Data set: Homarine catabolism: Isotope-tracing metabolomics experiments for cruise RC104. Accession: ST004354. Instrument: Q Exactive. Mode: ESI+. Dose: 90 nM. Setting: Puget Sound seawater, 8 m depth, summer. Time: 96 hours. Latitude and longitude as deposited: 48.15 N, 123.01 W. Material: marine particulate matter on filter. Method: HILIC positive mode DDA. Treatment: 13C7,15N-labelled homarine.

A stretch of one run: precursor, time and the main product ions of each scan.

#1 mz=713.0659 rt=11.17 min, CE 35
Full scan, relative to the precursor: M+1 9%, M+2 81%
88.064(47%)
177.043(84%)
179.040(100%)
181.037(21%)
283.050(34%)
285.047(91%)
287.043(51%)
336.053(23%)
338.050(80%)
340.047(71%)

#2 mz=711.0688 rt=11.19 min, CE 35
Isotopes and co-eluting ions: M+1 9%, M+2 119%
71.038(17%)
88.064(43%)
177.043(100%)
179.040(67%)
283.049(62%)
285.046(75%)
287.044(20%)
336.053(46%)
338.050(91%)
340.047(36%)

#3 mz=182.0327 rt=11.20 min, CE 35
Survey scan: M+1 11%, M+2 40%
58.954(8%)
99.971(5%)
99.980(9%)
117.991(72%)
136.001(100%)
141.006(14%)
159.017(24%)

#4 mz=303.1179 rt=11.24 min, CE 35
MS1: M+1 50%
52.014(3%)
55.929(3%)
96.853(4%)
99.068(3%)
199.818(4%)
200.115(23%)
216.248(3%)
244.105(8%)
288.095(8%)
303.118(100%)

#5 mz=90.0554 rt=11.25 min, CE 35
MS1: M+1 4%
52.922(4%)
55.055(23%)
70.066(5%)
72.081(100%)
73.065(40%)
90.055(63%)

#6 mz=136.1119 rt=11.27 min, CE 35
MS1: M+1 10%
121.089(2%)
136.112(100%)

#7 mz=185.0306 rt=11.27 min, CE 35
61.952(7%)
119.988(32%)
120.988(52%)
137.998(59%)
138.998(100%)
144.004(14%)
161.014(14%)
162.015(29%)
162.030(7%)
185.031(7%)

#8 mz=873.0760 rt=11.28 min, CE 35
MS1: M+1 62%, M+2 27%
90.111(80%)
95.084(96%)
127.104(92%)
325.377(91%)
410.098(100%)
639.273(86%)

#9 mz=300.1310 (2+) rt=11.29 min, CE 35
255.097(5%)
256.105(7%)
261.115(4%)
270.624(3%)
277.128(3%)
278.100(12%)
278.601(2%)
285.144(3%)
300.131(100%)
333.129(4%)

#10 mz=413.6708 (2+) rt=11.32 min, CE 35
217.097(10%)
230.126(7%)
249.123(16%)
285.144(16%)
333.129(100%)
334.132(9%)
404.665(59%)
405.167(15%)
413.671(96%)
476.202(8%)

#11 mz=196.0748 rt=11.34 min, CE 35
72.081(15%)
102.022(38%)
116.918(14%)
120.033(21%)
132.033(100%)
140.082(15%)
155.048(14%)
158.871(13%)
173.059(65%)
191.069(66%)

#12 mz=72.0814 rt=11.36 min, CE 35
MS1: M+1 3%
55.055(15%)
57.058(5%)
72.081(100%)

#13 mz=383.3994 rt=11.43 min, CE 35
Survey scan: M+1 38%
51.036(32%)
104.107(100%)
145.882(34%)
193.133(90%)
203.041(39%)
226.865(35%)
300.289(40%)
313.174(44%)
316.987(63%)
327.162(44%)

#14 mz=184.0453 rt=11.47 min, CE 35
60.082(19%)
86.097(100%)
119.019(57%)
119.988(28%)
125.000(70%)
137.030(16%)
137.998(54%)
143.019(70%)
161.029(97%)
184.046(22%)

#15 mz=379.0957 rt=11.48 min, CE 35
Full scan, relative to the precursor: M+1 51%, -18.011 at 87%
104.107(22%)
214.965(15%)
240.981(23%)
252.981(52%)
270.991(100%)
278.994(11%)
297.007(17%)
332.930(12%)
337.039(13%)
356.079(90%)

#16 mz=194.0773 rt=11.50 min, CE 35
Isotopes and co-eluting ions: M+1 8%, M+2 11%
72.081(61%)
100.025(28%)
112.025(19%)
118.035(18%)
123.011(16%)
130.035(100%)
135.044(25%)
148.045(20%)
171.061(58%)
189.072(50%)

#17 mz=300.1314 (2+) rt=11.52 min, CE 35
216.987(6%)
240.986(4%)
248.611(4%)
254.108(4%)
255.097(10%)
256.105(5%)
258.997(5%)
278.100(11%)
300.131(100%)
317.988(5%)

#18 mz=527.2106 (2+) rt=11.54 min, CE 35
86.402(19%)
104.108(27%)
157.602(19%)
217.097(22%)
333.129(41%)
509.200(31%)
518.206(58%)
527.210(100%)
667.096(20%)
929.433(19%)

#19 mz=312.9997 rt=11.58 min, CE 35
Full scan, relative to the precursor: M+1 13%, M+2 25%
91.055(100%)
134.999(33%)
149.023(32%)
153.009(24%)
158.015(60%)
176.025(81%)
181.030(22%)
199.042(32%)
217.914(21%)
217.927(47%)

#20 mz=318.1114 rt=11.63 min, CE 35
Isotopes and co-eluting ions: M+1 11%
230.033(16%)
248.043(47%)
254.033(28%)
270.064(22%)
272.079(17%)
288.074(17%)
290.090(77%)
295.096(76%)
313.106(100%)
318.112(27%)

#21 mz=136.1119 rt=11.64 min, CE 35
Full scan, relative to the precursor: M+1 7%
121.089(2%)
136.112(100%)

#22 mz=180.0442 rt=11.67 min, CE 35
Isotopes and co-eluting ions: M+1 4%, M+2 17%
56.966(100%)
97.992(45%)
116.002(62%)
118.058(5%)
134.012(63%)
134.999(8%)
139.018(7%)
152.023(14%)
153.009(8%)
157.028(7%)

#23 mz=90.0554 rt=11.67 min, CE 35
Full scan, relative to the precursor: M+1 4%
55.055(38%)
72.081(100%)
73.065(85%)
82.925(4%)
90.055(25%)

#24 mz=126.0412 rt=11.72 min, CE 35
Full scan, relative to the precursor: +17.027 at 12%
85.051(17%)
101.025(42%)
102.022(94%)
103.026(100%)
108.012(45%)
119.036(16%)
120.033(93%)
121.015(28%)
121.031(16%)
121.036(89%)

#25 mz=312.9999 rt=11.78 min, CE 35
91.055(100%)
134.999(28%)
149.023(24%)
153.009(24%)
158.015(58%)
176.025(94%)
181.031(28%)
199.041(36%)
216.893(29%)
216.905(43%)

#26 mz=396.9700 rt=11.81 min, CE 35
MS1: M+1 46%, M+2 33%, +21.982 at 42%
52.951(37%)
53.007(43%)
57.037(47%)
69.072(47%)
192.989(100%)
211.000(82%)
216.006(96%)
256.859(51%)
336.926(47%)

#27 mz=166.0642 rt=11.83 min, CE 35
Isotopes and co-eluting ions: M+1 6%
82.014(16%)
84.012(13%)
100.025(81%)
102.022(97%)
118.035(46%)
120.014(31%)
120.033(76%)
143.030(100%)
143.048(15%)
161.041(33%)

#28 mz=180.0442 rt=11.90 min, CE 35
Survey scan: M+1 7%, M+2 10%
56.966(100%)
97.992(40%)
116.002(48%)
134.012(59%)
134.999(7%)
139.018(6%)
152.023(11%)
153.009(10%)
157.028(7%)
176.025(5%)

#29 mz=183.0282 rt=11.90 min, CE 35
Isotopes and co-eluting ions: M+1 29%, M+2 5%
110.071(16%)
136.000(6%)
136.996(85%)
154.010(5%)
155.007(100%)
160.012(33%)
166.134(10%)
178.023(54%)
183.028(5%)

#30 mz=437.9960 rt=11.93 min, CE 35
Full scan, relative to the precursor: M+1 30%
89.060(65%)
108.104(38%)
239.148(64%)
274.960(100%)
317.374(47%)
379.081(47%)
381.858(43%)

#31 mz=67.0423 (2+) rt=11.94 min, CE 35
50.300(78%)
54.947(82%)
62.638(72%)
75.602(77%)
75.610(89%)
75.802(91%)
90.745(77%)
95.143(100%)
97.686(81%)

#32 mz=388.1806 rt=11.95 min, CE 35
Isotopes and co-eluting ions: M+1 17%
53.941(75%)
72.883(100%)
76.097(83%)
76.100(98%)
77.925(77%)
114.870(80%)
179.969(86%)
182.792(95%)
301.998(97%)
319.660(80%)

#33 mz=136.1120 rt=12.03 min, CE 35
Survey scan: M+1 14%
121.089(1%)
136.112(100%)

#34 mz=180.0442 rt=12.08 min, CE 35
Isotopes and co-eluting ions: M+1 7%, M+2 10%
56.966(100%)
97.992(42%)
100.025(9%)
116.002(62%)
118.035(4%)
134.013(54%)
139.018(10%)
152.023(11%)
157.028(9%)
157.046(9%)

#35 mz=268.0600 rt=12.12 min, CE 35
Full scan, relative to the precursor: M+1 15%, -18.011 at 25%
136.062(7%)
140.002(15%)
158.012(29%)
176.023(12%)
186.007(12%)
204.018(96%)
222.028(100%)
227.034(24%)
245.044(13%)
263.009(12%)

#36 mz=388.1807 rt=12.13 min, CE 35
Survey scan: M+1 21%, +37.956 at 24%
132.837(62%)
138.951(58%)
154.054(65%)
220.903(100%)
271.262(72%)
290.085(71%)

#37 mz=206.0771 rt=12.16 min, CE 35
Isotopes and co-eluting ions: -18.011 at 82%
116.056(28%)
134.066(33%)
139.072(39%)
142.035(26%)
157.082(30%)
160.045(73%)
165.051(57%)
183.062(100%)
191.143(11%)
206.078(17%)

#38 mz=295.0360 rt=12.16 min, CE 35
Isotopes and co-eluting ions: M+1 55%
172.952(83%)
190.963(44%)
197.984(58%)
215.994(100%)
246.031(25%)
249.029(29%)
254.010(49%)
264.041(28%)
267.040(27%)
272.021(51%)

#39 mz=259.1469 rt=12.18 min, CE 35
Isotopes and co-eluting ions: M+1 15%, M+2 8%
57.071(9%)
63.027(57%)
66.882(8%)
104.107(9%)
151.006(100%)
169.016(19%)
212.976(42%)
217.159(15%)
224.045(15%)
235.992(38%)

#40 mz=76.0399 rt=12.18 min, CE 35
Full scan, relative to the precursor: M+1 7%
57.377(14%)
57.407(12%)
58.066(56%)
58.067(12%)
63.481(11%)
69.479(15%)
72.455(14%)
76.040(100%)

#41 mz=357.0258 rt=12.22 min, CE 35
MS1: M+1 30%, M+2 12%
149.012(29%)
161.012(62%)
246.031(79%)
264.041(68%)
282.979(86%)
287.057(30%)
289.994(54%)
300.989(100%)
311.057(55%)
339.052(44%)

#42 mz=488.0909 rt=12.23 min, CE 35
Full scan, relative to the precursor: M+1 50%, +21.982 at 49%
133.035(12%)
175.045(25%)
201.061(21%)
267.002(12%)
281.017(39%)
341.038(100%)
359.048(56%)
377.059(20%)
382.065(23%)
488.091(19%)

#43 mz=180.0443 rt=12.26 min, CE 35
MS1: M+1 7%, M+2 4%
56.966(100%)
97.992(41%)
100.025(15%)
116.002(68%)
118.035(11%)
134.013(65%)
152.023(13%)
157.029(11%)
157.046(22%)
175.056(15%)

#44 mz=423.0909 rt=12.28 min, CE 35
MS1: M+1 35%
73.078(19%)
84.081(23%)
280.854(18%)
309.998(21%)
313.231(21%)
339.273(20%)
341.040(40%)
341.975(25%)
397.999(30%)
400.030(100%)

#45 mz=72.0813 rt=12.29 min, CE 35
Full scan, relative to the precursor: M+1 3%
55.055(14%)
57.058(5%)
72.081(100%)

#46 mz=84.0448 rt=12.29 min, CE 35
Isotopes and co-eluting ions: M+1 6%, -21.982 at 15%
56.050(27%)
84.045(100%)

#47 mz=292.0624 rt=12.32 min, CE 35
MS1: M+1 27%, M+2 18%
202.041(5%)
228.020(13%)
246.031(79%)
264.041(100%)
269.013(19%)
269.046(38%)
287.057(48%)
292.062(8%)

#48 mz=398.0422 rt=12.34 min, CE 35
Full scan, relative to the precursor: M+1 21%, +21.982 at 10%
149.012(10%)
161.012(13%)
201.007(9%)
236.149(17%)
264.968(13%)
282.979(39%)
300.990(31%)
357.015(66%)
375.026(100%)
398.043(28%)

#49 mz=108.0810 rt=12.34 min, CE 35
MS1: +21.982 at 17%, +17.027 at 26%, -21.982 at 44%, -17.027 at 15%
71.924(1%)
108.081(100%)

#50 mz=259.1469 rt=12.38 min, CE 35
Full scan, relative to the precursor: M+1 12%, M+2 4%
63.027(49%)
117.006(6%)
123.011(7%)
145.025(7%)
151.006(100%)
180.143(8%)
212.976(37%)
217.158(8%)
235.992(24%)
245.013(8%)

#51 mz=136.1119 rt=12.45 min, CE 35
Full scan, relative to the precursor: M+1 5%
121.089(2%)
136.112(100%)

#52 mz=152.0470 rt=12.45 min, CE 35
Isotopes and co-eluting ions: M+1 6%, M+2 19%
58.066(16%)
59.074(21%)
87.055(3%)
106.004(1%)
129.020(2%)
147.030(1%)
152.047(100%)

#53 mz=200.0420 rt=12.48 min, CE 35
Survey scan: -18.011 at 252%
127.033(28%)
134.964(24%)
136.000(63%)
152.974(37%)
153.009(24%)
154.010(99%)
159.016(66%)
176.951(22%)
177.026(100%)
182.032(26%)

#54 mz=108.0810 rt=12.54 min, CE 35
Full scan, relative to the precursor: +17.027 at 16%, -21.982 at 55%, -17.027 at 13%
56.127(1%)
58.498(1%)
69.745(1%)
72.612(1%)
72.614(2%)
79.160(1%)
79.268(1%)
86.391(1%)
87.800(1%)
108.081(100%)

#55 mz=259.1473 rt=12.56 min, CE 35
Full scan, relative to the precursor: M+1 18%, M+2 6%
84.045(28%)
151.006(30%)
172.052(28%)
212.976(100%)
217.159(21%)
218.751(27%)
230.943(15%)
235.992(70%)
236.068(31%)
254.078(56%)

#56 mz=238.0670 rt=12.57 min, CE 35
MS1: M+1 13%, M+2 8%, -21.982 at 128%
130.035(10%)
131.019(11%)
148.045(9%)
154.035(17%)
172.045(10%)
192.035(10%)
196.961(8%)
197.040(14%)
214.971(100%)
215.051(20%)

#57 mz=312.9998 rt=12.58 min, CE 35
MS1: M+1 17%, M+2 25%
91.055(100%)
134.999(23%)
149.023(30%)
158.015(41%)
176.025(74%)
181.031(25%)
199.041(30%)
215.974(37%)
215.987(61%)
289.971(29%)

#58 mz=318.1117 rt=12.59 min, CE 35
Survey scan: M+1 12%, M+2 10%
248.044(56%)
254.033(28%)
270.064(21%)
272.044(17%)
272.080(17%)
288.074(18%)
290.090(76%)
295.096(70%)
313.106(100%)
318.112(22%)

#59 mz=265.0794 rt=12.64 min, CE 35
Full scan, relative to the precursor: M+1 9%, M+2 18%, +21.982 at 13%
104.107(8%)
182.990(5%)
201.001(6%)
242.063(100%)
260.074(21%)
265.079(16%)

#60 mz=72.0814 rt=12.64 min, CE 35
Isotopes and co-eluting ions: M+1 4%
55.055(13%)
57.058(4%)
72.081(100%)
